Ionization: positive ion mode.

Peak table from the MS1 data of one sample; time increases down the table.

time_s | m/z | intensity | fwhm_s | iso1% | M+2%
862 | 554.533 | 1.2e1 | 3 | - | -
862 | 927.163 | 1.0e1 | 5 | - | -
862 | 518.452 | 9.1e0 | 6 | - | -
862 | 178.992 | 8.1e0 | 6 | - | -
863 | 602.513 | 8.1e0 | 3 | - | -
863 | 688.611 | 7.1e0 | 5 | - | -
864 | 140.998 | 5.3e1 | 7 | - | -
864 | 113.019 | 3.9e1 | 28 | - | -
864 | 245.874 | 2.9e1 | 6 | - | -
864 | 284.901 | 2.8e1 | 16 | - | -
864 | 117.964 | 9.7e0 | 7 | - | -
864 | 182.964 | 4.0e1 | 6 | - | -
864 | 223.983 | 2.2e1 | 7 | - | -
864 | 531.352 | 7.1e0 | 4 | - | -
864 | 101.972 | 6.1e0 | 4 | - | -
865 | 507.467 | 6.3e0 | 6 | - | -
866 | 112.964 | 8.9e0 | 4 | - | -
866 | 634.593 | 1.2e1 | 4 | - | -
867 | 482.453 | 1.6e1 | 6 | - | -
867 | 165.986 | 1.6e1 | 5 | - | -
867 | 607.551 | 1.3e1 | 5 | - | -
868 | 182.961 | 3.4e1 | 7 | - | -
868 | 101.074 | 2.3e1 | 4 | - | -
868 | 101.513 | 1.3e1 | 6 | - | -
868 | 149.025 | 1.1e1 | 3 | - | -
868 | 391.790 | 7.7e0 | 6 | - | -
869 | 492.420 | 2.0e1 | 5 | - | -
869 | 480.413 | 1.8e1 | 5 | - | -
869 | 571.426 | 1.3e1 | 6 | - | -
869 | 927.167 | 1.0e1 | 7 | - | -
869 | 554.514 | 1.0e1 | 4 | - | -
869 | 658.581 | 7.5e0 | 5 | - | -
869 | 114.020 | 7.1e0 | 6 | - | -
869 | 616.539 | 1.4e1 | 2 | - | -
869 | 523.465 | 6.1e0 | 4 | - | -
870 | 145.957 | 3.4e1 | 31 | - | -
870 | 533.458 | 8.1e0 | 4 | - | -
871 | 443.313 | 7.1e0 | 7 | - | -
871 | 338.312 | 6.1e0 | 4 | - | -
871 | 243.881 | 5.8e1 | 8 | - | -
871 | 101.014 | 1.5e1 | 3 | - | -
871 | 664.608 | 1.1e1 | 9 | - | -
872 | 540.175 | 1.7e1 | 3 | - | -
872 | 506.222 | 1.9e1 | 3 | - | -
872 | 483.239 | 1.6e1 | 3 | - | -
872 | 524.475 | 1.3e1 | 4 | - | -
872 | 688.601 | 6.1e0 | 6 | - | -
873 | 466.233 | 3.8e1 | 6 | - | -
873 | 142.992 | 2.4e1 | 17 | - | -
873 | 144.985 | 1.4e1 | 5 | - | -
873 | 100.017 | 2.1e1 | 5 | - | -
873 | 632.567 | 1.4e1 | 6 | - | -
874 | 165.983 | 1.7e1 | 5 | - | -
874 | 167.988 | 6.1e0 | 4 | - | -
874 | 115.968 | 3.1e1 | 17 | - | -
875 | 536.482 | 1.6e1 | 15 | - | -
875 | 580.550 | 1.3e1 | 4 | - | -
875 | 571.436 | 1.2e1 | 3 | - | -
875 | 101.512 | 1.0e1 | 8 | - | -
875 | 149.017 | 5.2e0 | 6 | - | -
875 | 604.536 | 1.6e1 | 6 | - | -
875 | 536.152 | 7.1e0 | 6 | - | -
876 | 243.877 | 4.8e1 | 3 | - | -
876 | 270.086 | 4.1e1 | 10 | - | -
876 | 506.232 | 2.4e1 | 5 | - | -
876 | 618.562 | 1.7e1 | 5 | - | -
876 | 636.594 | 1.6e1 | 6 | - | -
876 | 586.490 | 1.1e1 | 3 | - | -
876 | 927.181 | 1.0e1 | 7 | - | -
876 | 690.608 | 9.1e0 | 4 | - | -
876 | 484.230 | 5.1e0 | 3 | - | -
877 | 243.879 | 5.2e1 | 6 | - | -
877 | 140.997 | 5.1e1 | 12 | - | -
877 | 536.482 | 1.6e1 | 15 | - | -
877 | 616.525 | 1.5e1 | 6 | - | -
877 | 522.451 | 1.5e1 | 3 | - | -
877 | 656.546 | 9.1e0 | 8 | - | -
877 | 290.601 | 1.8e1 | 7 | - | -
877 | 497.453 | 1.5e1 | 5 | - | -
877 | 549.486 | 9.1e0 | 6 | - | -
878 | 539.161 | 5.5e1 | 13 | - | -
878 | 165.988 | 1.8e1 | 4 | - | -
878 | 672.605 | 7.1e0 | 9 | - | -
878 | 466.232 | 4.9e1 | 5 | - | -
878 | 508.455 | 2.5e1 | 5 | - | -
878 | 534.463 | 2.0e1 | 4 | - | -
878 | 650.602 | 1.7e1 | 6 | - | -
878 | 581.539 | 1.1e1 | 5 | - | -
879 | 223.983 | 3.3e1 | 7 | - | -
879 | 114.021 | 1.4e1 | 4 | - | -
879 | 185.991 | 8.1e0 | 5 | - | -
879 | 448.228 | 4.0e1 | 8 | - | -
879 | 245.872 | 2.5e1 | 4 | - | -
879 | 138.979 | 1.3e1 | 4 | - | -
879 | 504.429 | 1.2e1 | 4 | - | -
879 | 605.537 | 5.8e0 | 4 | - | -
880 | 507.230 | 2.1e1 | 7 | - | -
880 | 470.432 | 8.1e0 | 4 | - | -
880 | 496.454 | 1.7e1 | 4 | - | -
880 | 467.241 | 1.5e1 | 3 | - | -
880 | 114.018 | 1.2e1 | 6 | - | -
881 | 311.248 | 5.7e1 | 6 | - | -
881 | 145.954 | 3.2e1 | 6 | - | -
881 | 562.490 | 2.2e1 | 4 | - | -
881 | 646.565 | 2.0e1 | 6 | - | -
881 | 492.427 | 1.3e1 | 6 | - | -
881 | 611.582 | 8.1e0 | 3 | - | -
881 | 591.542 | 7.1e0 | 2 | - | -
881 | 540.161 | 1.8e1 | 5 | - | -
882 | 113.019 | 4.1e1 | 19 | - | -
882 | 577.507 | 1.3e1 | 4 | - | -
882 | 448.234 | 4.4e1 | 8 | - | -
882 | 566.538 | 2.0e1 | 7 | - | -
882 | 501.320 | 1.1e1 | 4 | - | -
882 | 743.450 | 1.0e1 | 8 | - | -
883 | 112.520 | 3.6e1 | 5 | - | -
883 | 165.992 | 1.5e1 | 3 | - | -
883 | 582.582 | 1.4e1 | 4 | - | -
883 | 526.502 | 1.4e1 | 11 | - | -
883 | 466.243 | 4.5e1 | 12 | - | -
883 | 534.473 | 2.6e1 | 5 | - | -
883 | 449.243 | 1.8e1 | 3 | - | -
883 | 927.160 | 1.1e1 | 7 | - | -
883 | 676.623 | 9.2e0 | 4 | - | -
884 | 639.091 | 2.1e1 | 9 | - | -
884 | 686.097 | 9.1e0 | 3 | - | -
884 | 539.157 | 5.3e1 | 13 | - | -
884 | 273.154 | 1.6e1 | 5 | - | -
885 | 594.556 | 2.5e1 | 4 | - | -
885 | 532.454 | 1.7e1 | 6 | - | -
885 | 182.966 | 3.6e1 | 6 | - | -
885 | 312.252 | 1.5e1 | 7 | - | -
886 | 115.971 | 2.7e1 | 6 | - | -
886 | 632.573 | 2.0e1 | 7 | - | -
886 | 245.877 | 2.9e1 | 8 | - | -
886 | 604.535 | 2.3e1 | 11 | - | -
886 | 554.518 | 2.0e1 | 5 | - | -
887 | 614.515 | 1.6e1 | 4 | - | -
887 | 111.979 | 8.9e0 | 6 | - | -
887 | 112.523 | 3.6e1 | 23 | - | -
887 | 506.222 | 3.1e1 | 3 | - | -
887 | 544.453 | 1.9e1 | 5 | - | -
887 | 596.593 | 1.3e1 | 5 | - | -
887 | 485.268 | 1.2e1 | 6 | - | -
887 | 581.553 | 1.2e1 | 4 | - | -
887 | 456.435 | 1.0e1 | 4 | - | -
888 | 510.463 | 2.7e1 | 7 | - | -
888 | 504.422 | 1.9e1 | 5 | - | -
888 | 664.626 | 1.7e1 | 6 | - | -
888 | 165.991 | 1.4e1 | 4 | - | -
888 | 621.578 | 1.2e1 | 5 | - | -
888 | 100.966 | 1.0e1 | 8 | - | -
888 | 452.396 | 9.1e0 | 4 | - | -
888 | 538.499 | 2.3e1 | 9 | - | -
888 | 636.614 | 1.7e1 | 4 | - | -
888 | 478.404 | 1.6e1 | 4 | - | -
888 | 570.567 | 1.2e1 | 3 | - | -
889 | 608.568 | 3.0e1 | 6 | 61 | -
889 | 533.449 | 1.0e1 | 4 | - | -
889 | 592.540 | 3.4e1 | 5 | 34 | -
889 | 686.599 | 1.7e1 | 4 | - | -
890 | 580.531 | 3.4e1 | 5 | - | -
890 | 144.986 | 2.6e1 | 3 | - | -
890 | 178.992 | 8.8e0 | 7 | - | -
890 | 526.500 | 1.8e1 | 7 | - | -
890 | 614.503 | 1.7e1 | 5 | - | -
890 | 302.964 | 1.6e1 | 6 | - | -
890 | 241.889 | 1.5e1 | 4 | - | -
890 | 626.617 | 1.2e1 | 4 | - | -
890 | 147.953 | 9.1e0 | 3 | - | -
891 | 494.439 | 2.1e1 | 6 | - | -
891 | 616.525 | 2.0e1 | 5 | - | -
891 | 492.436 | 2.0e1 | 4 | - | -
891 | 512.486 | 1.7e1 | 4 | - | -
891 | 662.623 | 1.1e1 | 2 | - | -
891 | 665.621 | 1.0e1 | 4 | - | -
891 | 183.964 | 8.1e0 | 6 | - | -
891 | 546.463 | 2.4e1 | 9 | - | -
891 | 468.425 | 1.8e1 | 4 | - | -
891 | 673.588 | 9.1e0 | 5 | - | -
891 | 569.530 | 9.1e0 | 6 | - | -
892 | 145.955 | 4.5e1 | 5 | - | -
892 | 482.444 | 2.3e1 | 7 | - | -
892 | 560.474 | 2.1e1 | 12 | - | -
892 | 574.488 | 2.0e1 | 5 | - | -
892 | 158.963 | 1.4e1 | 8 | - | -
892 | 497.444 | 1.0e1 | 7 | - | -
892 | 594.551 | 2.7e1 | 8 | - | -
892 | 506.221 | 2.4e1 | 4 | - | -
892 | 545.438 | 8.6e0 | 4 | - | -
892 | 486.460 | 8.5e0 | 5 | - | -
893 | 606.555 | 3.1e1 | 5 | - | -
893 | 618.565 | 2.7e1 | 5 | - | -
893 | 101.513 | 2.0e1 | 11 | - | -
893 | 715.138 | 1.3e1 | 5 | - | -
893 | 676.620 | 1.7e1 | 4 | - | -
893 | 692.647 | 1.3e1 | 3 | - | -
893 | 273.158 | 1.1e1 | 5 | - | -
893 | 185.979 | 1.0e1 | 7 | - | -
894 | 541.169 | 4.9e1 | 4 | - | -
894 | 538.493 | 3.2e1 | 4 | - | -
894 | 165.993 | 1.9e1 | 4 | - | -
894 | 927.172 | 1.3e1 | 9 | - | -
894 | 258.908 | 8.1e0 | 3 | - | -
895 | 568.541 | 2.3e1 | 5 | - | -
895 | 550.498 | 2.7e1 | 8 | - | -
895 | 666.599 | 1.6e1 | 2 | - | -
895 | 691.411 | 1.5e1 | 6 | - | -
896 | 576.512 | 2.9e1 | 5 | - | -
896 | 596.562 | 2.5e1 | 8 | - | -
896 | 149.028 | 1.3e1 | 5 | - | -
896 | 619.564 | 1.2e1 | 5 | - | -
896 | 645.569 | 1.0e1 | 4 | - | -
896 | 521.452 | 9.7e0 | 5 | - | -
896 | 592.537 | 3.7e1 | 11 | - | -
896 | 548.490 | 2.6e1 | 6 | - | -
896 | 632.559 | 2.6e1 | 4 | - | -
896 | 311.252 | 1.9e1 | 4 | - | -
896 | 100.961 | 1.9e1 | 4 | - | -
896 | 244.876 | 1.5e1 | 3 | - | -
897 | 578.536 | 3.2e1 | 3 | - | -
897 | 537.485 | 1.5e1 | 6 | - | -
897 | 676.637 | 1.4e1 | 3 | - | -
897 | 591.534 | 1.3e1 | 5 | - | -
897 | 767.427 | 9.1e0 | 3 | - | -
898 | 541.172 | 5.1e1 | 4 | - | -
898 | 509.452 | 2.0e1 | 6 | - | -
898 | 110.022 | 2.0e1 | 10 | - | -
898 | 478.420 | 1.9e1 | 5 | - | -
898 | 603.363 | 1.7e1 | 5 | - | -
898 | 614.520 | 1.6e1 | 6 | - | -
898 | 642.558 | 1.3e1 | 6 | - | -
898 | 456.425 | 1.3e1 | 5 | - | -
898 | 575.496 | 1.2e1 | 3 | - | -
898 | 555.513 | 8.1e0 | 5 | - | -
898 | 154.965 | 8.1e0 | 5 | - | -
898 | 538.499 | 3.7e1 | 3 | - | -
898 | 113.971 | 1.7e1 | 7 | - | -
898 | 607.552 | 1.7e1 | 3 | - | -
898 | 128.958 | 6.9e0 | 4 | - | -
899 | 604.547 | 2.7e1 | 4 | - | -
899 | 540.503 | 2.5e1 | 5 | 56 | -
899 | 553.515 | 2.0e1 | 3 | - | -
899 | 569.538 | 1.9e1 | 6 | - | -
899 | 286.891 | 1.9e1 | 3 | - | -
899 | 270.091 | 1.3e1 | 7 | - | -
899 | 509.232 | 9.3e0 | 5 | - | -
899 | 584.474 | 9.1e0 | 5 | - | -
899 | 546.472 | 2.7e1 | 6 | - | -
899 | 624.589 | 2.5e1 | 5 | - | -
899 | 533.451 | 2.0e1 | 7 | - | -
899 | 625.608 | 1.0e1 | 4 | - | -
899 | 188.979 | 8.1e0 | 3 | - | -
900 | 622.581 | 3.9e1 | 6 | - | -
900 | 564.502 | 3.1e1 | 5 | - | -
900 | 207.015 | 6.1e0 | 4 | - | -
900 | 508.245 | 2.7e1 | 5 | - | -
900 | 544.468 | 1.7e1 | 6 | - | -
901 | 620.565 | 3.5e1 | 7 | - | -
901 | 562.505 | 3.3e1 | 6 | - | -
901 | 610.576 | 2.6e1 | 5 | - | -
901 | 600.517 | 1.8e1 | 6 | - | -
901 | 712.620 | 9.1e0 | 3 | - | -
901 | 291.887 | 7.1e0 | 4 | - | -
901 | 552.513 | 3.2e1 | 6 | - | -
901 | 480.420 | 2.9e1 | 20 | - | -
901 | 506.437 | 2.5e1 | 10 | - | -
901 | 114.018 | 2.0e1 | 11 | - | -
901 | 103.962 | 1.4e1 | 7 | - | -
901 | 102.099 | 7.1e0 | 7 | - | -
902 | 186.980 | 5.4e1 | 9 | - | -
902 | 590.517 | 3.0e1 | 2 | - | -
902 | 256.905 | 2.3e1 | 5 | - | -
902 | 715.138 | 1.5e1 | 4 | - | -
902 | 102.511 | 1.0e1 | 3 | - | -
902 | 165.993 | 3.4e1 | 5 | - | -
902 | 554.528 | 3.1e1 | 9 | - | -
902 | 100.965 | 2.6e1 | 13 | - | -
902 | 101.968 | 1.4e1 | 8 | - | -
902 | 631.574 | 1.2e1 | 5 | - | -
902 | 136.024 | 8.1e0 | 4 | - | -
903 | 614.511 | 2.2e1 | 3 | - | -
903 | 609.580 | 1.6e1 | 5 | - | -
903 | 767.410 | 1.2e1 | 4 | - | -
903 | 546.462 | 3.6e1 | 12 | - | -
903 | 138.979 | 3.4e1 | 6 | - | -
903 | 636.591 | 3.1e1 | 7 | - | -
903 | 604.374 | 1.6e1 | 4 | - | -
903 | 215.887 | 1.2e1 | 6 | - | -
903 | 682.599 | 1.1e1 | 3 | - | -
903 | 170.099 | 9.1e0 | 6 | - | -
904 | 145.956 | 5.1e1 | 9 | - | -
904 | 538.505 | 3.3e1 | 5 | - | -
904 | 602.521 | 2.4e1 | 7 | - | -
904 | 652.641 | 2.2e1 | 4 | - | -
904 | 570.562 | 1.6e1 | 4 | - | -
904 | 599.420 | 1.5e1 | 3 | - | -
904 | 686.604 | 1.3e1 | 4 | - | -
904 | 675.619 | 1.0e1 | 4 | - | -
904 | 185.113 | 9.1e0 | 2 | - | -
904 | 550.495 | 3.9e1 | 7 | - | -
904 | 508.458 | 3.6e1 | 5 | - | -
904 | 656.576 | 1.8e1 | 3 | - | -
904 | 569.538 | 1.7e1 | 4 | - | -
905 | 117.965 | 2.7e1 | 15 | - | -
905 | 664.616 | 2.1e1 | 3 | - | -
905 | 586.504 | 2.0e1 | 5 | - | -
905 | 547.461 | 1.6e1 | 6 | - | -
905 | 167.989 | 1.6e1 | 3 | - | -
905 | 112.280 | 9.1e0 | 4 | - | -
905 | 568.547 | 3.2e1 | 4 | - | -
905 | 482.438 | 2.5e1 | 3 | - | -
905 | 658.579 | 1.9e1 | 4 | 56 | -
905 | 573.464 | 1.6e1 | 4 | - | -
905 | 523.468 | 1.6e1 | 9 | - | -
905 | 651.635 | 1.4e1 | 2 | - | -
905 | 466.413 | 1.2e1 | 4 | - | -
905 | 311.244 | 1.1e1 | 5 | - | -
905 | 304.890 | 7.1e0 | 5 | - | -
906 | 618.557 | 3.7e1 | 7 | - | -
906 | 624.604 | 3.1e1 | 4 | - | -
906 | 156.990 | 2.6e1 | 15 | - | -
906 | 498.462 | 2.4e1 | 8 | - | -
906 | 537.482 | 2.3e1 | 5 | - | -
906 | 285.903 | 1.5e1 | 4 | - | -
906 | 686.448 | 1.0e1 | 4 | - | -
906 | 534.473 | 3.7e1 | 15 | - | -
906 | 618.545 | 3.5e1 | 8 | - | -
906 | 638.599 | 2.6e1 | 4 | - | -
906 | 551.488 | 2.1e1 | 4 | - | -
906 | 663.612 | 1.6e1 | 4 | - | -
906 | 244.876 | 1.5e1 | 4 | - | -
907 | 559.344 | 4.1e1 | 3 | - | -
907 | 590.521 | 3.0e1 | 5 | - | -
907 | 512.488 | 2.7e1 | 7 | - | -
907 | 595.542 | 2.1e1 | 9 | - | -
907 | 124.972 | 1.7e1 | 9 | - | -
907 | 661.604 | 1.4e1 | 4 | - | -
907 | 142.992 | 4.4e1 | 12 | - | -
907 | 536.480 | 4.3e1 | 8 | - | -
907 | 114.020 | 2.6e1 | 14 | - | -
907 | 453.758 | 2.5e1 | 3 | - | -
907 | 595.563 | 2.5e1 | 5 | - | -
907 | 543.169 | 2.4e1 | 5 | - | -
907 | 539.508 | 2.1e1 | 5 | - | -
908 | 223.983 | 4.9e1 | 5 | - | -
908 | 165.990 | 4.6e1 | 11 | - | -
908 | 526.506 | 3.2e1 | 4 | - | -
908 | 467.255 | 2.8e1 | 3 | - | -
908 | 588.495 | 2.6e1 | 4 | - | -
908 | 509.458 | 1.6e1 | 6 | - | -
908 | 665.624 | 1.6e1 | 4 | - | -
908 | 718.669 | 1.2e1 | 3 | - | -
908 | 102.096 | 1.1e1 | 3 | - | -
908 | 149.022 | 9.8e0 | 10 | - | -
908 | 662.604 | 2.6e1 | 5 | - | -
908 | 110.023 | 2.6e1 | 24 | - | -
908 | 650.594 | 2.6e1 | 5 | - | -
908 | 687.598 | 1.3e1 | 5 | - | -
908 | 706.638 | 1.2e1 | 4 | - | -
908 | 716.626 | 1.2e1 | 4 | - | -
909 | 101.015 | 3.5e1 | 33 | - | -
909 | 586.492 | 2.2e1 | 14 | - | -
909 | 584.592 | 1.6e1 | 3 | - | -
909 | 528.493 | 1.5e1 | 4 | - | -
909 | 113.976 | 1.4e1 | 3 | - | -
909 | 510.483 | 5.0e1 | 5 | - | -
909 | 522.470 | 4.6e1 | 6 | - | -
909 | 674.603 | 2.9e1 | 4 | - | -
909 | 571.436 | 2.1e1 | 4 | - | -
909 | 581.550 | 1.9e1 | 6 | - | -
909 | 601.503 | 9.8e0 | 4 | - | -
910 | 145.960 | 5.9e1 | 8 | - | -
910 | 927.153 | 2.3e1 | 8 | - | -
910 | 286.898 | 2.1e1 | 7 | - | -
910 | 633.559 | 1.7e1 | 4 | - | -
910 | 541.172 | 5.6e1 | 15 | - | -
910 | 245.871 | 4.2e1 | 7 | - | -
910 | 928.171 | 1.3e1 | 4 | - | -
910 | 617.521 | 1.2e1 | 4 | - | -
910 | 714.639 | 9.1e0 | 5 | - | -
911 | 142.991 | 4.6e1 | 28 | - | -
911 | 580.525 | 3.5e1 | 4 | - | -
911 | 618.536 | 2.8e1 | 4 | - | -
911 | 138.980 | 2.7e1 | 4 | - | -
911 | 597.574 | 2.0e1 | 4 | - | -
911 | 527.508 | 1.5e1 | 4 | - | -
911 | 508.232 | 4.4e1 | 4 | - | -
911 | 101.512 | 4.3e1 | 26 | - | -
911 | 560.477 | 3.3e1 | 10 | - | -
911 | 244.881 | 1.9e1 | 3 | - | -
911 | 137.966 | 1.3e1 | 7 | - | -
911 | 109.523 | 6.1e0 | 9 | - | -
912 | 578.519 | 4.7e1 | 5 | - | -
912 | 568.535 | 4.4e1 | 5 | - | -
912 | 284.901 | 3.8e1 | 3 | - | -
912 | 644.566 | 3.2e1 | 2 | - | -
912 | 632.558 | 3.0e1 | 7 | - | -
912 | 635.587 | 2.7e1 | 7 | - | -
912 | 600.510 | 2.5e1 | 5 | - | -
